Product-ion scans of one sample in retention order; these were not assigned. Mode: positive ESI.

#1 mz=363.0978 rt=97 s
125.068	9
139.084	5
170.050	7
171.055	55
196.094	7
197.128	4
267.131	6
281.092	13
299.103	100
300.106	12
316.108	6
363.101	69

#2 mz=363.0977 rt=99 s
125.068	8
139.084	6
170.049	6
171.056	70
172.057	5
196.093	8
197.128	4
267.131	7
281.094	12
299.103	100
300.107	15
316.107	7
317.114	6
363.101	74

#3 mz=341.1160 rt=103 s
72.045	5
76.021	12
115.086	8
118.032	15
130.032	20
147.058	100
148.063	11
164.061	8
211.056	85
212.058	8
213.051	8
259.110	22
261.123	6
277.122	11
323.110	13

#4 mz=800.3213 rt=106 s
280.096	100
281.099	7
282.093	2
283.105	4
345.076	13
363.086	5
410.154	10
410.656	4
540.212	25
540.714	15
541.211	8
605.192	3
670.271	2

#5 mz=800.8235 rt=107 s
280.096	100
281.099	7
282.092	3
283.105	6
345.075	11
346.080	2
363.087	5
410.155	10
410.655	4
540.212	24
540.714	16
541.212	7
541.714	2
605.189	5

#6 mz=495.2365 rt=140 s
123.066	5
245.102	4
259.115	100
260.118	12
291.144	85
292.147	22

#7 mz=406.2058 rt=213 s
118.086	5
196.073	100
197.077	11
197.128	20
198.052	15
211.144	30

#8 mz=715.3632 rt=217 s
84.960	5
249.092	4
267.102	5
285.111	6
295.096	89
296.099	11
303.124	3
313.107	100
314.110	13
315.111	3
331.117	57
332.121	7
505.233	64
506.236	19
507.238	4
523.243	26
524.247	7

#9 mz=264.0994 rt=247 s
91.054	31
118.040	28
120.080	27
138.056	39
151.046	33
160.052	49
199.062	52
219.091	100
220.096	31
262.099	44

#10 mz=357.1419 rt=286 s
227.082	5
312.171	5
357.145	100

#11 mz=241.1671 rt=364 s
91.055	11
117.057	5
143.072	3
152.025	6
163.122	3
164.025	6
185.107	10
186.113	8
194.035	5
241.169	100

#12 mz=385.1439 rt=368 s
70.065	8
86.096	4
213.072	6
229.097	7
229.154	19
281.097	5
299.110	5
383.159	47
385.145	100

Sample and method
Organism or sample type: Burkholderia
Acquired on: impact
Preparation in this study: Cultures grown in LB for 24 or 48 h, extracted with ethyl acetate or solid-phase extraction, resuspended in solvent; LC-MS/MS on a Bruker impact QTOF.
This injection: extract: ethyl acetate; time: 48 h; medium: LB
Title: Burkholderia trimethoprim LB
